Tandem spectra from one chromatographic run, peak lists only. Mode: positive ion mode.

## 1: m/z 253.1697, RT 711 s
61.0352(61)
67.0520(255)
69.0688(127)
81.0706(330)
83.0495(227)
83.0843(80)
93.0716(145)
95.0850(298)
99.0849(57)
105.0713(104)
107.0835(142)
109.0646(184)
109.1023(999)
110.1066(57)
111.0779(83)
117.0760(57)
119.0862(156)
121.1020(195)
123.0812(282)
123.1260(108)
124.0855(59)
131.0831(69)
133.1012(126)
135.1177(364)
136.1196(70)
137.0954(206)
138.1005(74)
147.1098(56)
149.0956(59)
149.1327(93)
151.1148(164)
151.1510(175)
159.1275(67)
175.1487(115)
175.1971(71)
193.1569(195)

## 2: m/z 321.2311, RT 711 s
67.0525(269)
69.0698(393)
79.0551(279)
81.0695(911)
83.0846(304)
91.0529(343)
93.0699(729)
95.0854(945)
97.0659(226)
105.0689(690)
107.0847(999)
109.0999(806)
119.0875(599)
121.1021(663)
123.1170(539)
131.0863(275)
133.1010(729)
135.1150(572)
137.0972(177)
137.1292(196)
143.0827(219)
145.1033(282)
147.1173(460)
157.1044(266)
159.1200(261)
161.1343(618)
171.1129(169)
173.1298(286)
175.1499(247)
177.1613(199)
179.1615(196)
185.1322(225)
187.1442(262)
225.1599(212)
257.2281(264)
303.2303(337)

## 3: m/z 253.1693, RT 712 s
67.0533(160)
81.0699(175)
83.0506(152)
83.0851(62)
91.0561(65)
93.0688(141)
94.0747(42)
95.0874(213)
107.0853(175)
109.0634(156)
109.1000(999)
110.1035(63)
119.0867(275)
121.1005(148)
123.0809(227)
123.1170(103)
125.0965(43)
133.1014(63)
135.1164(457)
137.0951(145)
138.1013(67)
139.1127(64)
147.1226(48)
151.1143(48)
151.1469(193)
165.1689(48)
175.1424(47)
191.1446(52)
192.1313(59)
193.1616(88)

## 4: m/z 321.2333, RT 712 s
67.0550(149)
69.0700(366)
79.0532(301)
81.0704(535)
83.0858(210)
91.0536(151)
93.0711(513)
95.0855(999)
105.0690(292)
107.0866(486)
109.0637(171)
109.1006(507)
119.0841(334)
121.1004(600)
123.1166(281)
131.0842(191)
133.1020(369)
135.1184(353)
137.0975(144)
145.1004(350)
147.1189(337)
149.1281(257)
159.1169(377)
161.1329(531)
163.1506(170)
171.1170(145)
173.1309(294)
175.1462(223)
179.1426(201)
185.1305(147)
187.1445(225)
199.1473(168)
201.1610(179)
213.1632(196)
267.2072(199)
303.2269(286)

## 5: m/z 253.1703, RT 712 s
67.0570(130)
69.0319(71)
69.0684(185)
79.0603(45)
80.0678(46)
81.0692(175)
82.0805(47)
83.0487(119)
85.0652(55)
93.0680(63)
95.0498(83)
95.0854(379)
105.0712(69)
107.0883(79)
109.0661(137)
109.1012(999)
110.1029(57)
111.0900(43)
119.0897(162)
121.1017(220)
123.0804(291)
123.1156(112)
125.0970(44)
133.1075(99)
135.1155(320)
137.0958(235)
138.1448(42)
147.1066(61)
151.1120(87)
151.1482(188)
152.1095(43)
175.1446(68)
193.1577(155)
197.2097(68)

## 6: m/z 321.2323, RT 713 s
67.0558(166)
69.0689(315)
81.0700(584)
83.0836(240)
93.0690(707)
95.0854(999)
97.0971(160)
105.0686(397)
107.0848(793)
109.1012(749)
119.0863(728)
121.1019(525)
123.0809(187)
123.1159(374)
131.0823(222)
133.1001(537)
135.1174(519)
137.0958(158)
145.0996(384)
147.1174(440)
149.0960(238)
149.1319(322)
159.1156(351)
161.1315(725)
171.1182(164)
173.1305(410)
175.1482(302)
179.1428(300)
185.1397(161)
187.1467(163)
189.1284(186)
197.1267(148)
201.1590(169)
219.1400(174)
285.2201(178)
303.2329(335)

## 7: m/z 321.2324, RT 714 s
67.0537(237)
69.0686(274)
79.0539(206)
81.0697(728)
83.0858(252)
91.0538(280)
93.0702(614)
95.0854(999)
105.0708(444)
107.0848(927)
109.1006(759)
111.0796(304)
119.0868(655)
121.1002(658)
123.1167(391)
133.1020(648)
135.1191(661)
137.0946(183)
145.1012(586)
147.1174(481)
149.0965(249)
149.1336(397)
157.1027(200)
159.1167(502)
161.1310(625)
163.1104(221)
171.1145(215)
173.1322(379)
175.1483(290)
179.1425(328)
187.1481(190)
189.1267(186)
199.1481(191)
201.1610(235)
285.2220(302)
303.2303(355)

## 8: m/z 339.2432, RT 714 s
67.0515(159)
81.0703(518)
83.0863(198)
91.0535(158)
93.0699(276)
95.0852(406)
97.0675(140)
105.0708(199)
107.0867(332)
109.1007(662)
111.0816(319)
119.0859(236)
121.0999(336)
123.1172(225)
133.1029(417)
135.1170(353)
145.1010(285)
147.1186(617)
149.1352(244)
151.1102(201)
157.0968(162)
159.1163(230)
161.1334(289)
163.1486(179)
173.1325(314)
177.1613(145)
187.1495(176)
189.1248(209)
201.1620(460)
219.1368(270)
243.1761(203)
257.2258(219)
267.2129(265)
285.2238(379)
303.2320(999)
304.2330(216)

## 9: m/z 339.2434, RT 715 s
81.0692(371)
93.0687(247)
95.0850(448)
97.1011(166)
105.0690(228)
107.0843(468)
109.1013(560)
111.0784(254)
119.0862(250)
121.1002(480)
123.0821(224)
123.1180(281)
125.0982(166)
133.1027(364)
135.1176(348)
137.1302(266)
145.1030(341)
147.1144(548)
149.1332(276)
151.1092(193)
159.1154(295)
161.1320(416)
163.1101(181)
165.1257(188)
173.1326(270)
175.1484(232)
187.1481(159)
201.1617(341)
219.1377(329)
257.2256(286)
267.2119(224)
275.2395(189)
285.2181(348)
303.2347(999)
304.2334(228)
305.2400(170)

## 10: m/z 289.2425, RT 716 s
67.0544(318)
69.0698(296)
79.0540(222)
81.0698(999)
83.0838(247)
91.0530(248)
93.0696(580)
95.0849(635)
105.0686(306)
107.0859(699)
108.0948(76)
109.1032(353)
110.1055(78)
119.0856(373)
120.0972(84)
121.1002(752)
122.1040(126)
123.1180(354)
131.0851(143)
133.1003(230)
135.1153(201)
137.1299(160)
145.1004(186)
147.1156(280)
149.1331(400)
159.1176(226)
161.1290(375)
163.1436(115)
173.1306(115)
175.1450(105)
177.1656(86)
189.1648(146)
201.1625(112)
215.1805(115)
233.1805(91)
271.2469(171)

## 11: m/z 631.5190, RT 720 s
81.0702(106)
95.0866(90)
109.1015(171)
111.1164(46)
119.0860(74)
121.0997(91)
123.1186(102)
125.0972(51)
133.0976(66)
135.1178(77)
137.1316(52)
147.1141(56)
149.1333(154)
151.1173(42)
161.1352(90)
163.1485(108)
165.1221(39)
175.1522(42)
177.1673(52)
179.1411(48)
187.1496(46)
201.1669(49)
215.1798(54)
219.1709(48)
231.2108(54)
233.1938(64)
269.2215(40)
271.2424(377)
287.2442(38)
289.2533(690)
290.2536(172)
305.2459(85)
306.2456(49)
307.2637(999)
308.2658(319)
325.2713(47)

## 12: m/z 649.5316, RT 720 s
81.0676(34)
95.0859(69)
109.1033(75)
121.0987(45)
123.1164(54)
125.0953(34)
135.1181(33)
137.1390(30)
149.1310(71)
159.1193(22)
161.1274(34)
163.1470(50)
165.1266(45)
175.1500(23)
177.1641(26)
179.1476(27)
201.1615(34)
205.1997(35)
215.1770(48)
219.1659(23)
233.1906(39)
271.2412(240)
272.2409(23)
289.2505(344)
290.2576(58)
305.2439(36)
306.2474(22)
307.2621(999)
308.2673(235)
309.2700(27)
325.2700(65)

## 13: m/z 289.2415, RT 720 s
67.0541(253)
69.0692(250)
79.0552(165)
81.0697(748)
83.0832(213)
91.0556(141)
92.0592(132)
93.0688(752)
95.0849(750)
96.0842(131)
97.1007(138)
105.0702(495)
107.0858(718)
109.1012(669)
119.0827(439)
121.1002(999)
122.1085(92)
123.1171(447)
131.0853(139)
133.1002(283)
135.1156(572)
136.1218(85)
137.1327(112)
145.0998(191)
147.1161(405)
148.1182(138)
149.1342(271)
159.1163(208)
160.1315(77)
161.1312(320)
163.1503(288)
173.1339(157)
175.1486(134)
187.1470(111)
205.1624(98)
215.1759(190)

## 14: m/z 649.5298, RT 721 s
95.0864(77)
107.0838(22)
109.1001(71)
121.1006(39)
123.1179(51)
133.1001(29)
135.1182(41)
149.1303(68)
161.1274(26)
163.1507(55)
175.1466(30)
177.1598(22)
201.1722(26)
205.1889(23)
215.1806(40)
219.2064(20)
271.2406(177)
272.2404(41)
287.2425(20)
289.2508(356)
290.2535(75)
305.2450(37)
307.2611(999)
308.2680(207)
309.2731(29)
325.2735(40)

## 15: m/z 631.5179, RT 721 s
81.0702(170)
95.0859(188)
109.1031(264)
121.1023(67)
123.1173(91)
125.0946(80)
135.1172(173)
147.1164(49)
149.1317(131)
150.1404(56)
151.1455(116)
153.1245(49)
160.1108(47)
161.1287(74)
163.1478(204)
164.1504(53)
165.1252(54)
175.1483(86)
177.1644(117)
189.1580(73)
215.1824(131)
271.2433(299)
272.2557(82)
287.2284(42)
289.2532(557)
289.3242(72)
290.2553(163)
305.2373(122)
306.2565(41)
306.3344(46)
307.2639(999)
307.3766(43)
308.2678(331)
309.2689(56)
325.2722(63)
616.8664(45)

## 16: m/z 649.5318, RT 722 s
81.0704(31)
85.0638(22)
93.0707(46)
107.0864(23)
109.0989(45)
111.1185(31)
113.0934(23)
123.1172(27)
133.0970(21)
135.1213(27)
147.1141(51)
149.1284(58)
153.1264(35)
161.1345(23)
163.1459(33)
165.1221(25)
177.1637(30)
187.1485(21)
187.1916(28)
203.1799(21)
233.1956(23)
271.2402(133)
272.2470(40)
289.2518(256)
290.2552(55)
305.2469(24)
306.2489(21)
307.2628(999)
308.2641(202)
309.2618(33)
325.2728(46)

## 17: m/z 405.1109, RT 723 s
347.0753(62)
357.0654(75)
359.1963(56)
372.0786(67)
373.0745(57)
375.0882(103)
389.0834(55)
390.0818(138)
391.0874(61)
405.1150(999)

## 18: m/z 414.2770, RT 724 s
81.0688(97)
95.0851(61)
97.0996(44)
99.0805(186)
107.0858(136)
109.0993(41)
121.1011(38)
133.1014(46)
135.1166(53)
147.1167(70)
163.1536(58)
165.0941(45)
173.0971(53)
173.1281(67)
195.1132(46)
199.1451(44)
207.1334(56)
221.1174(37)
241.1901(76)
249.1501(38)
251.1769(75)
269.1846(161)
271.1918(50)
273.1571(49)
287.1998(262)
288.2036(71)
297.1893(200)
301.2175(92)
311.1974(39)
315.1972(452)
316.1964(83)
319.2321(71)
329.2106(262)
330.2125(107)
347.2197(999)
348.2206(247)

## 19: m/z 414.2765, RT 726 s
81.0702(62)
93.0717(52)
95.0837(63)
99.0798(187)
107.0851(72)
111.0790(41)
135.1164(98)
147.1192(59)
149.1324(39)
159.1167(62)
163.1488(49)
173.1319(77)
185.1302(43)
195.1029(35)
221.1197(45)
241.1948(89)
251.1790(65)
259.2033(47)
269.1901(217)
270.1916(41)
273.1493(54)
279.1672(64)
287.2000(200)
288.2003(53)
297.1830(152)
298.1870(53)
301.2151(127)
302.2212(34)
311.2001(34)
315.1964(493)
316.1970(112)
319.2258(71)
329.2096(324)
330.2147(74)
347.2210(999)
348.2238(281)

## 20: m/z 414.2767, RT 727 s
81.0705(105)
93.0712(77)
95.0852(50)
99.0792(160)
107.0861(122)
109.1014(44)
111.0796(45)
121.0988(52)
123.1152(48)
135.1149(51)
147.1161(58)
159.1186(33)
163.1478(57)
173.1315(76)
185.1322(50)
231.1370(46)
241.1951(150)
245.1140(35)
251.1794(91)
269.1897(211)
279.1690(35)
287.2003(253)
288.2045(50)
297.1855(145)
298.1862(40)
301.2156(132)
302.2151(35)
311.2006(47)
315.1943(425)
316.1989(99)
319.2259(79)
329.2086(310)
330.2128(93)
347.2214(999)
348.2247(252)
379.2471(55)

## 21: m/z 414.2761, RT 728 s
81.0695(65)
93.0682(43)
95.0862(44)
99.0803(157)
100.0818(42)
107.0854(78)
111.0833(38)
121.1028(44)
123.0819(43)
123.1134(59)
133.1004(61)
135.1173(73)
145.1020(37)
147.1225(50)
163.1438(43)
171.1207(43)
173.1319(92)
191.1057(48)
195.0932(38)
241.1938(154)
251.1792(51)
269.1904(216)
273.1442(41)
287.1998(252)
288.2106(38)
297.1828(196)
298.1819(45)
301.2184(151)
311.1938(71)
315.1936(454)
316.1971(102)
319.2244(68)
329.2112(186)
330.2107(72)
347.2221(999)
348.2306(188)

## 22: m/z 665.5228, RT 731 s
93.0719(57)
95.0810(96)
105.0732(118)
107.0855(94)
109.1030(66)
121.1069(55)
123.1159(62)
139.1113(77)
147.1147(59)
149.1278(67)
161.1408(67)
163.1515(55)
165.1301(88)
177.1620(66)
189.1662(58)
227.2061(60)
234.2187(61)
243.2026(56)
261.2648(57)
271.2461(231)
271.3101(58)
272.2422(142)
273.2382(56)
289.2501(635)
290.2572(66)
305.2465(119)
306.2573(137)
307.2638(999)
307.3339(118)
308.2657(352)
313.1428(72)
323.2497(264)
324.2821(59)
325.2631(82)
326.2673(57)
342.2932(79)

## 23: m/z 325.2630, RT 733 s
67.0539(190)
69.0699(234)
79.0541(178)
81.0693(619)
83.0851(317)
93.0697(467)
95.0847(999)
96.0870(134)
97.0660(133)
97.1002(174)
105.0689(217)
107.0853(617)
109.1012(714)
119.0843(238)
121.1009(631)
123.1158(571)
125.0927(133)
133.1020(346)
135.1177(578)
137.1293(128)
145.0982(204)
147.1167(288)
149.1326(444)
159.1198(129)
161.1328(233)
163.1483(220)
173.1296(165)
175.1478(188)
187.1486(147)
189.1631(154)
201.1632(137)
205.1959(450)
215.1793(181)
271.2415(214)
289.2557(177)
307.2626(244)

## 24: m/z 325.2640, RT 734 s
67.0531(169)
69.0697(219)
79.0536(137)
81.0697(707)
83.0847(360)
93.0696(431)
95.0856(999)
97.0657(169)
97.1018(190)
105.0695(240)
107.0848(991)
109.1009(860)
119.0876(197)
121.1002(697)
123.1161(621)
125.0940(188)
133.1028(371)
135.1167(515)
137.1320(190)
145.1025(160)
147.1147(341)
149.1313(521)
151.1106(132)
159.1172(200)
161.1335(275)
163.1475(253)
173.1307(149)
175.1482(242)
177.1617(131)
201.1631(126)
205.1944(573)
215.1783(147)
217.1910(125)
271.2422(201)
289.2507(229)
307.2630(384)

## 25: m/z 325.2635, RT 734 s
67.0536(210)
69.0697(335)
79.0527(258)
81.0695(681)
83.0848(388)
91.0547(128)
93.0705(497)
95.0859(999)
97.0622(159)
97.1017(273)
105.0702(312)
107.0860(853)
109.1013(931)
111.0800(129)
119.0850(290)
121.1013(731)
123.1165(605)
125.0966(147)
133.1013(415)
135.1163(596)
137.1321(241)
145.1016(238)
147.1167(303)
149.1326(382)
159.1170(211)
161.1317(368)
163.1489(318)
173.1323(187)
175.1483(244)
187.1477(182)
201.1606(221)
205.1960(652)
215.1802(165)
271.2404(238)
289.2514(218)
307.2626(348)

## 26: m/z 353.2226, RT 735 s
81.0688(189)
91.0540(157)
93.0718(208)
95.0851(249)
105.0714(175)
107.0858(356)
109.1011(231)
119.0848(231)
121.1012(287)
123.1174(528)
131.0849(226)
133.1003(999)
134.1076(166)
135.1149(211)
147.1153(326)
151.1124(522)
159.1186(125)
161.1342(162)
165.0897(117)
173.1318(179)
175.1114(152)
175.1498(147)
183.1143(137)
185.1358(115)
187.1449(149)
199.1541(112)
211.1475(184)
215.1355(151)
239.1832(157)
253.1961(178)
281.1852(140)
299.2023(246)
301.2201(119)
317.2190(207)
319.2302(142)
337.2373(112)

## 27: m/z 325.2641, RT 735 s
67.0550(155)
69.0335(128)
69.0702(217)
79.0540(159)
81.0695(727)
83.0858(316)
93.0706(386)
95.0855(999)
97.0662(135)
97.1006(197)
105.0688(172)
107.0856(676)
109.1010(779)
111.0791(121)
119.0854(259)
121.1015(678)
123.1162(700)
125.0958(127)
133.1004(438)
135.1169(653)
137.1339(160)
145.1010(172)
147.1159(325)
149.1322(444)
159.1178(157)
161.1336(263)
163.1467(302)
173.1335(147)
175.1477(172)
177.1628(131)
187.1462(134)
205.1946(577)
215.1794(144)
271.2422(223)
289.2534(222)
307.2613(283)

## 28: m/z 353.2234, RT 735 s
81.0697(245)
91.0532(174)
93.0680(195)
95.0846(169)
105.0711(257)
107.0840(576)
109.1022(315)
111.0791(128)
119.0872(223)
121.1013(292)
123.1183(380)
131.0856(243)
133.1014(999)
135.1150(271)
137.0961(140)
143.0809(121)
145.1042(253)
147.1145(405)
149.0913(153)
149.1323(134)
151.1126(690)
159.1201(158)
161.1329(241)
165.1257(180)
173.1331(213)
175.1457(223)
183.1150(122)
193.1249(159)
197.1296(243)
211.1508(203)
253.1972(271)
271.2049(124)
289.2174(172)
299.1974(517)
317.2158(205)
319.2295(126)

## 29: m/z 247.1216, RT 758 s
83.0492(999)
84.0503(104)
95.0123(388)
173.0632(21)
175.0715(24)

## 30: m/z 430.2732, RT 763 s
81.0689(100)
93.0730(96)
95.0839(104)
99.0792(138)
105.0646(72)
107.0859(208)
109.1012(151)
111.0804(87)
121.1006(71)
123.1166(75)
147.1152(120)
151.1129(94)
159.1200(72)
163.1469(131)
171.1156(92)
173.1293(123)
191.1066(89)
231.1398(135)
241.1913(118)
249.1422(80)
251.1831(99)
269.1924(106)
270.2069(93)
273.1597(80)
287.2034(299)
297.1923(226)
301.2203(141)
302.2256(129)
315.1978(395)
316.1884(109)
329.2093(262)
330.2170(72)
347.2211(999)
347.3122(90)
348.2270(170)
379.2375(187)

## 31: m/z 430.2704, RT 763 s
81.0693(98)
93.0713(98)
99.0833(163)
107.0858(160)
111.0815(103)
123.1183(82)
135.1139(78)
147.1183(111)
149.0970(101)
163.0748(72)
163.1412(85)
171.1146(75)
211.0944(72)
217.1216(73)
223.1379(74)
231.1382(69)
241.1962(139)
242.1920(72)
261.1317(87)
269.1881(228)
279.1811(85)
287.2008(311)
297.1842(273)
301.2150(200)
302.2260(72)
315.1934(593)
316.2148(96)
319.2314(92)
319.2920(69)
329.2109(278)
330.2093(83)
347.2224(999)
348.2276(277)
361.2543(87)
379.2492(92)
380.2538(68)

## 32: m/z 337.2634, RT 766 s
67.0545(321)
69.0697(251)
79.0552(328)
81.0697(818)
83.0850(267)
93.0702(512)
95.0865(999)
97.0999(187)
105.0687(302)
107.0862(626)
109.0646(108)
109.1016(824)
119.0853(368)
121.1006(785)
123.0780(108)
123.1165(447)
131.0871(145)
133.0998(336)
135.1171(445)
137.0917(165)
145.1057(119)
147.1154(337)
149.0950(130)
149.1324(323)
159.1153(128)
161.1327(235)
163.1136(132)
163.1484(341)
171.1179(124)
187.1505(133)
189.1684(260)
203.1821(128)
217.1559(130)
227.1760(103)
287.2412(154)
305.2625(118)

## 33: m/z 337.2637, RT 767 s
67.0528(190)
69.0699(311)
79.0535(89)
81.0697(607)
83.0841(269)
93.0693(513)
95.0848(999)
96.0889(96)
105.0689(129)
107.0851(567)
109.1011(725)
119.0855(257)
121.1014(610)
122.1029(94)
123.1171(390)
124.1178(96)
133.1017(263)
135.1183(330)
137.0946(127)
137.1316(128)
147.1166(339)
149.0939(105)
149.1327(352)
159.1155(187)
161.1334(186)
163.1470(333)
173.1330(119)
175.1468(205)
177.1643(122)
189.1614(164)
203.1811(94)
259.2346(95)
269.2300(189)
277.2478(93)
287.2339(213)
305.2445(100)

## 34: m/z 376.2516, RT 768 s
81.0714(313)
121.0960(296)
209.1246(538)
275.2070(384)
292.2089(526)
293.1829(999)
302.1839(863)

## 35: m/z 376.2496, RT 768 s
209.1303(240)
219.1181(161)
285.1445(121)
292.1992(999)
293.1917(445)
302.1803(826)
303.1860(470)
358.2470(232)
359.2457(129)

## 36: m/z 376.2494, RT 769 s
107.0846(77)
153.1025(72)
173.1039(93)
209.1275(272)
210.1298(85)
218.1212(131)
275.1736(142)
292.2003(606)
293.1906(654)
294.2063(89)
295.1861(70)
302.1838(999)
303.1844(173)
303.2300(134)
343.8181(83)
358.2529(110)

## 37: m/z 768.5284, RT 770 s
164.9067(43)
213.1338(32)
376.2570(999)
377.2609(302)
377.3597(41)
378.2578(41)
393.2844(759)
393.4560(35)
394.2784(277)
394.3470(72)
395.2824(40)
413.2295(29)

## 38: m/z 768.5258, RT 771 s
259.1189(26)
376.2581(999)
377.2618(234)
378.2575(25)
393.2868(552)
394.2777(205)
395.2838(24)
751.5353(23)

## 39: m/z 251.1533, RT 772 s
57.0656(60)
67.0164(83)
67.0521(69)
79.0527(165)
85.0643(162)
91.0540(90)
93.0689(230)
95.0123(999)
95.0832(161)
96.0132(126)
97.0623(246)
105.0719(114)
105.1054(66)
107.0541(64)
111.0431(212)
121.1006(145)
129.1444(55)
133.0958(75)
147.0787(94)
149.0949(311)
151.0751(151)
161.1307(88)
162.8957(190)
191.0644(82)
205.1721(63)

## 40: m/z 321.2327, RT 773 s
67.0567(143)
69.0737(112)
79.0530(152)
81.0705(496)
83.0880(239)
93.0681(434)
95.0846(999)
97.0648(117)
105.0677(194)
107.0843(582)
109.1005(545)
111.0811(138)
119.0850(217)
121.1003(534)
123.1146(514)
131.0856(223)
133.0990(276)
134.1086(127)
135.1169(280)
137.0970(103)
137.1295(125)
145.0991(257)
147.1186(190)
149.0961(94)
149.1311(529)
157.0991(144)
159.1187(130)
161.1343(250)
163.1478(162)
175.1411(108)
187.1485(156)
201.1619(105)
225.1665(129)
241.1897(95)
275.2486(93)
303.2355(155)

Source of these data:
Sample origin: Eremophila abietina
Instrument: micrOTOF-Q II
Setting: eremean
Phylogenetic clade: h11
Material: leaf extract
Title: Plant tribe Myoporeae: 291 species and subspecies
